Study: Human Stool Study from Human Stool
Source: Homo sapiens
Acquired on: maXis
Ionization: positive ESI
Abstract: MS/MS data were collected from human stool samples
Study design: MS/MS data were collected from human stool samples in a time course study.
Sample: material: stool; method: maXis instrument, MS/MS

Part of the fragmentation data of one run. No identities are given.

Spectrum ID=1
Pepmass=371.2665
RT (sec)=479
peak_mz	Height
285.118	15
253.091	20
178.060	12
177.058	100
161.063	25
147.119	23
146.036	14
145.104	17
145.031	72
117.035	19

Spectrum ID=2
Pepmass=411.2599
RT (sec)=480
peak_mz	Height
411.259	100
395.295	3
327.266	2
309.270	3
199.152	3
173.134	3
149.101	3
147.116	3
133.104	5
107.087	3

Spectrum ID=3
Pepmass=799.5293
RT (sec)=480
peak_mz	Height
414.277	6
413.273	33
412.263	35
411.260	100
391.290	4
371.265	6

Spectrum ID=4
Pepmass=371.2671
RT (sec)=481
peak_mz	Height
285.119	10
269.272	16
268.269	100
253.089	8
178.060	8
177.058	45
147.120	8
145.105	7
145.031	30
117.037	8

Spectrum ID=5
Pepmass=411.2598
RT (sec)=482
peak_mz	Height
411.259	100
356.276	15
355.264	11
310.267	14
269.192	9
163.148	11
155.076	16
145.103	11
137.101	12
119.088	10

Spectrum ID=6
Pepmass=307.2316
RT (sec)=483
peak_mz	Height
307.231	100
180.107	25
171.108	21
153.097	14
153.028	15
143.090	14
143.072	16
139.100	15
138.095	28
135.120	14

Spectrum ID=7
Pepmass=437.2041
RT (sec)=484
peak_mz	Height
437.204	100
379.298	7
327.272	7
203.177	6
201.163	8
197.132	7
165.100	7
135.119	8
109.107	8
108.090	7

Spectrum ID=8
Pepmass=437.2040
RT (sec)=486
peak_mz	Height
437.207	100
399.327	21
207.096	23
201.169	25
185.099	19
161.133	23
155.077	28
145.101	31
129.069	19
109.103	23

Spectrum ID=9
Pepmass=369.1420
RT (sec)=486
peak_mz	Height
285.118	23
268.270	24
253.090	20
178.062	14
177.058	100
161.063	20
151.078	11
146.039	12
145.032	65
117.036	12

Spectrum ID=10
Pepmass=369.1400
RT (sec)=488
peak_mz	Height
285.119	15
268.270	24
253.091	13
219.071	12
177.057	100
161.062	27
146.032	10
145.031	59
137.061	11
117.035	13

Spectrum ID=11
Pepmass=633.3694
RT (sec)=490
peak_mz	Height
633.376	100
505.301	18
347.257	21
274.119	19
180.103	20
157.057	20
144.105	24
143.089	19
130.087	27
105.070	25

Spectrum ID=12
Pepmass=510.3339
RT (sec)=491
peak_mz	Height
492.322	100
339.275	40
236.096	71
218.085	37
201.167	34
187.150	39
147.120	39
133.102	40
121.105	32
119.089	34

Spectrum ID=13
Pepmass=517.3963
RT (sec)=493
peak_mz	Height
517.397	100
515.380	20
515.344	10
515.335	7
487.393	20
175.147	6
175.115	6
145.103	8
109.099	7
107.089	6

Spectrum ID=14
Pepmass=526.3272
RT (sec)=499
peak_mz	Height
492.326	15
356.278	21
355.268	41
337.262	24
310.265	28
309.263	100
215.183	15
149.136	19
146.106	15
145.105	39

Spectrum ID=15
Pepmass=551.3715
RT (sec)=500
peak_mz	Height
549.335	6
427.288	5
426.282	13
300.190	9
260.192	7
259.184	33
181.110	10
180.105	100
136.115	32
124.077	7

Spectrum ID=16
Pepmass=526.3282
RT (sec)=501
peak_mz	Height
357.287	45
355.273	50
309.261	100
235.176	37
199.149	37
191.147	44
165.099	34
149.134	40
147.120	55
119.090	36

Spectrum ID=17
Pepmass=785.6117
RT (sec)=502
peak_mz	Height
375.298	4
359.293	4
358.291	35
357.290	100
339.276	11

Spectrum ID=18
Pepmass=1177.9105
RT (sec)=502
peak_mz	Height
786.615	10
785.613	23
376.301	7
375.298	27
359.293	5
358.291	46
357.290	100
339.276	9

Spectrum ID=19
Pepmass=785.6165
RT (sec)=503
peak_mz	Height
375.298	5
359.293	5
358.291	45
357.291	100
339.276	12
215.184	5
195.142	5

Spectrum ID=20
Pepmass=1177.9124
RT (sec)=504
peak_mz	Height
786.617	8
785.613	21
376.302	6
375.299	28
359.294	5
358.291	45
357.291	100
339.276	9

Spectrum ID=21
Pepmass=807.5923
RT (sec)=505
peak_mz	Height
434.305	4
433.302	15
417.296	4
416.296	25
415.292	100
413.276	16
357.286	7

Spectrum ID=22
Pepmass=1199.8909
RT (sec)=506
peak_mz	Height
808.597	8
807.591	12
433.304	12
417.297	5
416.294	25
415.292	100
414.280	6
413.275	20

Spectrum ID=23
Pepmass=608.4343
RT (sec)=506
peak_mz	Height
449.270	42
448.252	18
447.249	41
431.260	18
430.246	21
429.239	23
411.276	19
410.266	21
358.292	32
357.286	100

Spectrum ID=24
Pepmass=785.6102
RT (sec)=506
peak_mz	Height
373.282	8
358.291	24
357.288	100
356.274	5
355.272	12
339.276	8
337.260	4

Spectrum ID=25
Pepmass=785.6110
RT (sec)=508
peak_mz	Height
375.296	5
373.282	7
358.291	29
357.288	100
356.276	5
355.270	12
339.276	9
337.260	4

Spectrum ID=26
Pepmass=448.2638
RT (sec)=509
peak_mz	Height
448.257	47
388.234	43
171.118	36
159.120	38
151.077	39
145.102	30
143.089	33
132.014	100
119.088	30
105.073	30

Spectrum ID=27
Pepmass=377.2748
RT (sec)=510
peak_mz	Height
377.275	65
358.292	34
357.289	100
215.184	41
175.152	42
161.136	44
149.136	44
147.119	83
135.120	45
121.103	54

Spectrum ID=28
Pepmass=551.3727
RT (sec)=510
peak_mz	Height
426.289	5
305.193	5
261.198	5
260.191	4
259.186	15
181.108	13
180.106	100
136.114	23

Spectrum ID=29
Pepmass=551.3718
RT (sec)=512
peak_mz	Height
511.352	4
426.279	4
305.187	7
301.197	5
260.184	5
259.184	11
181.109	20
180.105	100
136.115	40
126.093	9

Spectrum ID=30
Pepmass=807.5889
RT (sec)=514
peak_mz	Height
433.300	16
417.295	7
416.291	30
415.289	100
414.281	11
413.274	37
357.283	6

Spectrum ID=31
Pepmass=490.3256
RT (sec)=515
peak_mz	Height
487.348	11
373.268	28
372.261	100
355.252	14
354.247	45
242.122	13
165.093	8
161.133	16
136.040	10
135.118	10

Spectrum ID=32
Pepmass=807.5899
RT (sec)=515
peak_mz	Height
434.308	11
433.302	16
417.293	5
416.293	35
415.290	100
414.275	10
413.275	42
357.286	4

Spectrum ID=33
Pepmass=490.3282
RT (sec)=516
peak_mz	Height
487.356	15
373.261	28
372.261	100
355.250	25
354.251	36
245.198	17
157.107	16
151.082	15
148.039	14
95.088	20

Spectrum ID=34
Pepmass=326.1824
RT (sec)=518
peak_mz	Height
326.180	21
165.118	96
161.063	41
150.095	55
136.078	13
133.102	13
132.054	16
131.052	100
103.057	49
98.063	40

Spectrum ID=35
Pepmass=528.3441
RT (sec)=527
peak_mz	Height
493.325	33
492.320	100
340.275	15
339.275	51
321.263	25
236.097	27
215.184	22
201.166	14
161.135	17
135.119	13

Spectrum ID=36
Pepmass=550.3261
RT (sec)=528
peak_mz	Height
550.326	100
548.378	18
533.318	10
532.312	21
509.341	12
258.171	10
187.150	9
180.105	14
149.063	9
137.101	11

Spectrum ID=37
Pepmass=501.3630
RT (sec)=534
peak_mz	Height
501.365	100
499.380	24
483.346	10
464.239	10
309.200	9
279.194	8
237.149	8
189.159	8
187.152	9
133.107	8

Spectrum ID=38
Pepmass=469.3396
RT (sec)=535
peak_mz	Height
233.156	75
219.141	86
205.122	44
203.183	48
191.185	62
187.151	100
173.135	55
161.134	51
135.119	47
95.088	47

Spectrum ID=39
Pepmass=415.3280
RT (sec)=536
peak_mz	Height
399.324	33
323.281	40
251.198	31
191.107	27
187.148	37
177.095	100
163.077	43
137.062	46
121.100	27
107.088	37

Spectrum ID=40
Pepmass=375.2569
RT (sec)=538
peak_mz	Height
375.255	100
357.287	27
315.236	27
263.199	21
208.177	20
175.150	21
161.137	22
161.097	31
133.101	25
109.102	20

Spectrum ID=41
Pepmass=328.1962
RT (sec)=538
peak_mz	Height
167.133	7
162.064	6
161.062	41
152.110	9
136.053	5
135.046	5
132.056	8
131.052	100
104.058	5
103.057	48

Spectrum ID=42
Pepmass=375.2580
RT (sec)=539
peak_mz	Height
375.256	100
195.085	19
181.122	20
173.135	20
161.135	16
159.117	18
147.115	19
133.102	16
121.101	20
119.095	21

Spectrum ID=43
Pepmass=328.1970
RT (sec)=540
peak_mz	Height
167.134	5
161.062	27
152.109	9
135.044	5
132.054	7
131.051	100
104.059	5
103.057	38

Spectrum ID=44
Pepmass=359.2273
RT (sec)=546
peak_mz	Height
359.226	100
357.279	8
257.232	8
201.172	9
189.167	9
177.125	10
173.139	10
145.025	9
135.115	9
133.103	8

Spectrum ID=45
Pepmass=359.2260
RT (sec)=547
peak_mz	Height
359.227	100
357.275	9
267.163	7
161.133	12
147.114	7
145.068	6
135.118	18
119.087	7
111.077	7
107.087	10

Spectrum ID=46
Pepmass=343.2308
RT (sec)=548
peak_mz	Height
343.229	100
285.189	13
201.097	14
149.142	12
143.085	17
137.047	14
120.043	12
98.890	11
95.110	11
95.086	13

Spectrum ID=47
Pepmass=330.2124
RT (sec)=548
peak_mz	Height
330.213	17
241.125	5
161.064	10
136.049	13
135.130	5
135.046	100
134.100	5
131.051	15
103.055	10
98.063	9

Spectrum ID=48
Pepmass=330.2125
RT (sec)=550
peak_mz	Height
215.112	13
208.165	12
167.135	10
159.118	9
149.062	13
136.050	19
135.046	100
131.050	32
119.087	11
103.057	16

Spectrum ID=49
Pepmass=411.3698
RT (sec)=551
peak_mz	Height
217.167	9
203.147	15
190.134	15
189.130	100
175.114	31
174.112	15
165.094	8
160.090	8
150.098	8
149.098	64

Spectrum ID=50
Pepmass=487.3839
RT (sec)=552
peak_mz	Height
487.381	100
485.360	9
485.325	8
391.466	5
235.097	5
227.182	5
220.073	5
202.056	5
199.151	7
170.867	5

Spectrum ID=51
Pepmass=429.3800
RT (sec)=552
peak_mz	Height
411.369	8
203.147	15
190.131	9
189.131	48
175.113	12
174.112	8
165.092	7
157.100	8
150.101	17
149.098	100

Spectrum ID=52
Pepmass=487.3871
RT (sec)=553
peak_mz	Height
487.386	100
485.323	10
329.204	8
311.198	10
269.164	10
213.179	7
195.119	11
135.122	10
132.112	7
57.910	7

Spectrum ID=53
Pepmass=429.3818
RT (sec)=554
peak_mz	Height
427.294	9
203.180	9
203.145	12
189.130	56
187.150	8
175.116	14
151.152	10
150.100	11
149.098	100
145.062	17

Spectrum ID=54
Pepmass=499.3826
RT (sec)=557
peak_mz	Height
499.387	100
497.360	18
497.317	9
469.373	15
415.330	9
337.278	9
258.187	14
233.190	11
163.152	10
121.064	10

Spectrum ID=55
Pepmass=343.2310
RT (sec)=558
peak_mz	Height
343.229	100
180.136	15
179.131	19
161.062	18
150.093	15
138.093	19
132.054	35
131.051	34
112.077	31
104.059	14

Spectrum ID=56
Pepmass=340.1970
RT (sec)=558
peak_mz	Height
340.198	28
179.133	66
178.124	17
164.109	46
161.062	35
150.093	12
138.094	24
131.051	100
112.078	72
103.056	41

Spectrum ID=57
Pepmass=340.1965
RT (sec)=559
peak_mz	Height
340.195	24
180.134	12
179.133	50
178.125	16
164.110	31
161.062	39
138.094	26
131.051	100
112.078	66
103.056	44

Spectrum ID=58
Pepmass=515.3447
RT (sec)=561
peak_mz	Height
515.347	100
513.358	10
499.327	9
498.336	38
497.338	80
479.301	10
368.178	9
279.254	9
180.095	10
163.077	9

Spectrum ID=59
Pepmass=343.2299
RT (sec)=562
peak_mz	Height
343.229	100
180.138	12
179.132	24
165.130	14
165.111	21
139.097	16
131.047	20
113.077	15
112.077	13
109.103	18

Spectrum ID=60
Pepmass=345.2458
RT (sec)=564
peak_mz	Height
345.246	100
343.230	25
299.215	11
273.022	10
240.235	16
199.120	10
149.145	11
129.071	10
118.913	13
91.062	13

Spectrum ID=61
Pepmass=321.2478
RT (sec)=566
peak_mz	Height
321.247	27
179.146	18
152.116	18
151.114	100
147.120	11
133.107	11
122.076	15
121.105	12
109.066	15
107.086	17

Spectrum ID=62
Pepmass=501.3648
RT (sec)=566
peak_mz	Height
501.364	100
499.490	6
499.384	37
469.383	5
415.335	6
222.150	5
177.166	9
159.115	5
149.137	6
147.122	6

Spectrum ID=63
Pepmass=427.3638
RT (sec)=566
peak_mz	Height
411.298	18
203.145	15
189.163	15
189.130	20
187.150	15
177.131	14
175.148	19
149.098	100
121.103	19
109.103	17

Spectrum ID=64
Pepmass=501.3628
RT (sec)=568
peak_mz	Height
501.366	100
499.383	65
499.301	7
498.394	9
469.375	11
260.173	7
187.152	7
177.164	13
162.045	7
133.101	7

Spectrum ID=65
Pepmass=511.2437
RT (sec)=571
peak_mz	Height
511.244	100
509.339	3
453.230	5
452.233	14
451.223	3
438.212	2
437.203	3
419.325	2
298.186	2
282.142	2

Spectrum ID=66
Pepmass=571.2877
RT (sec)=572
peak_mz	Height
487.197	37
486.198	100
458.201	29
373.113	60
338.143	52
336.161	28
310.150	46
225.057	37
192.104	53
112.077	38

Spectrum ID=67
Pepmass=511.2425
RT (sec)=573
peak_mz	Height
511.242	100
509.332	6
492.312	4
452.227	8
438.216	4
289.153	5
233.099	4
231.172	4
191.140	4
187.119	4

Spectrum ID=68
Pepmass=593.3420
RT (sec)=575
peak_mz	Height
302.163	21
301.159	100
300.147	7
299.142	26
181.109	6
180.104	52

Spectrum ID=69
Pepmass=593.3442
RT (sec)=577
peak_mz	Height
302.162	23
301.159	100
299.143	7
181.107	5
180.104	46

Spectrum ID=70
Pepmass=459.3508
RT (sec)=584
peak_mz	Height
457.332	10
189.169	7
189.129	7
165.091	21
161.097	9
159.116	6
150.100	17
149.097	100
135.121	7
123.116	7

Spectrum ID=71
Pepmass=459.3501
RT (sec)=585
peak_mz	Height
457.332	13
423.331	8
205.123	10
165.093	23
165.056	8
150.101	12
149.098	100
121.102	14
119.087	11
107.086	11

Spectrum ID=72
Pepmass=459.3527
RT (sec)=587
peak_mz	Height
457.305	32
325.176	19
213.159	19
165.093	74
163.111	21
149.099	100
147.118	21
119.086	23
109.102	22
107.083	25

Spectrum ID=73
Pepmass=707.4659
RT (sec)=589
peak_mz	Height
707.465	100
705.496	4
705.425	5
637.315	6
495.229	4
357.283	4
228.209	6
223.093	5
180.105	5
144.083	4

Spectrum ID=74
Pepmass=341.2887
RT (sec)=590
peak_mz	Height
323.279	10
227.181	7
222.186	9
187.151	6
163.080	7
147.117	7
135.046	100
131.085	6
129.072	5
112.078	10

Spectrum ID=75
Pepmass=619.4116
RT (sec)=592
peak_mz	Height
619.411	100
540.011	9
415.976	7
321.242	17
318.214	12
317.216	15
289.951	7
228.203	10
135.121	12
107.085	9

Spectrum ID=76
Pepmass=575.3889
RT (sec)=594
peak_mz	Height
575.384	100
573.386	18
337.244	9
335.123	11
309.207	17
301.140	25
269.210	11
251.182	9
175.035	10
149.151	9

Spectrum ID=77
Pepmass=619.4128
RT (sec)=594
peak_mz	Height
619.411	100
558.034	15
540.013	21
478.002	23
393.974	13
347.268	18
315.156	14
293.213	15
180.101	19
133.085	17

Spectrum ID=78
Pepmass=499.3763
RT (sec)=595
peak_mz	Height
499.379	100
497.364	27
479.381	9
469.373	33
415.328	9
337.280	10
329.224	11
255.106	10
201.169	10
185.131	9

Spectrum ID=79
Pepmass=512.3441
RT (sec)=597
peak_mz	Height
512.340	100
494.332	66
341.288	82
250.110	48
201.163	47
177.129	51
159.117	46
149.135	84
136.041	65
133.102	44

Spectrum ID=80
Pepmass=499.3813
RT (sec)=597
peak_mz	Height
499.377	100
497.360	23
483.316	14
469.369	14
451.278	13
433.266	19
415.258	14
257.141	14
255.104	12
175.149	12

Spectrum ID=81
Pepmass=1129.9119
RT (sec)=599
peak_mz	Height
360.303	21
359.301	100
341.288	11

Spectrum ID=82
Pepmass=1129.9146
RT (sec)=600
peak_mz	Height
360.302	26
359.301	100
341.289	14
323.277	5

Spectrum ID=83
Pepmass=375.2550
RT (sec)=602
peak_mz	Height
375.255	100
373.283	14
205.192	16
175.150	23
159.114	16
149.130	24
131.084	15
109.105	17
107.090	17
95.085	18

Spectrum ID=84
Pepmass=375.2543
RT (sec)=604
peak_mz	Height
375.254	100
245.971	11
231.126	11
189.127	11
175.151	17
173.139	13
161.129	17
149.094	11
135.119	22
133.101	12

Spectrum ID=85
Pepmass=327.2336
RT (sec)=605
peak_mz	Height
327.232	100
325.216	18
283.320	14
275.155	19
257.149	13
251.990	14
248.826	19
149.130	18
107.088	24
80.020	14

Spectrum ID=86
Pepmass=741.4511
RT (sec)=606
peak_mz	Height
741.449	100
683.435	4
375.257	7
359.303	5
352.161	4
351.166	4
320.268	4
319.226	5
135.118	4
109.102	4

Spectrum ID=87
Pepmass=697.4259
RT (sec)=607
peak_mz	Height
697.422	100
639.418	5
421.308	5
328.241	4
319.225	6
161.133	4
155.073	7
149.136	5
136.121	4
133.090	4

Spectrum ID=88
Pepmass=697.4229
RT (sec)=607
peak_mz	Height
697.420	100
695.491	3
639.414	3
391.252	3
361.210	2
343.222	3
320.227	3
301.154	3
147.113	3
133.087	3

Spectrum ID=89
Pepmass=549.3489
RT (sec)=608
peak_mz	Height
258.170	19
257.168	100
180.104	21

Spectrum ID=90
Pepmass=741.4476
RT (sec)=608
peak_mz	Height
741.449	100
463.357	5
375.255	15
367.219	6
361.211	6
319.224	7
213.158	5
155.072	7
153.127	5
149.136	5

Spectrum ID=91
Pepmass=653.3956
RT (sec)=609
peak_mz	Height
653.393	100
650.439	3
595.383	6
451.272	5
433.259	4
415.250	3
351.257	3
345.241	4
327.238	3
319.228	6

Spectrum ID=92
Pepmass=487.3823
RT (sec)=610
peak_mz	Height
487.379	100
485.376	16
485.322	7
361.142	6
359.292	7
203.174	7
189.161	9
187.152	8
174.138	7
107.085	9

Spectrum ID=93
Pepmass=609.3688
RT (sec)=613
peak_mz	Height
609.370	100
552.349	3
551.365	6
449.249	3
351.253	3
333.247	3
284.200	3
279.198	4
199.098	3
121.101	3

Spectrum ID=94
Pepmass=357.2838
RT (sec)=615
peak_mz	Height
357.282	43
201.163	38
175.145	45
163.147	51
161.134	100
149.135	70
147.119	57
135.117	60
135.045	96
133.103	54

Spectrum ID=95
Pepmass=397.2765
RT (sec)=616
peak_mz	Height
397.275	100
323.286	24
272.127	30
263.233	18
255.219	21
177.168	26
175.157	19
163.150	17
145.106	20
109.103	17

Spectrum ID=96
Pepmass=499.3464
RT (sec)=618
peak_mz	Height
499.345	100
497.362	3
482.336	11
481.333	25
480.324	4
449.254	5
336.261	4
335.256	18
317.254	5
165.091	9

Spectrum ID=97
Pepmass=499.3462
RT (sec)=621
peak_mz	Height
499.346	100
497.359	4
482.335	9
481.335	30
480.325	3
336.266	4
335.259	22
187.076	2
166.094	2
165.094	3

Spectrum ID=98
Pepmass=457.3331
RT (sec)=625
peak_mz	Height
457.334	25
166.097	9
165.092	100
137.097	8

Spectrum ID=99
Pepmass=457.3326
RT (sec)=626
peak_mz	Height
457.329	21
166.094	9
165.092	100
163.149	4
149.096	6
137.095	11

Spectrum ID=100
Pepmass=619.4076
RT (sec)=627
peak_mz	Height
619.409	96
561.410	7
540.011	6
327.225	4
324.259	4
323.257	100
321.242	10
320.230	6
319.228	27
301.156	6
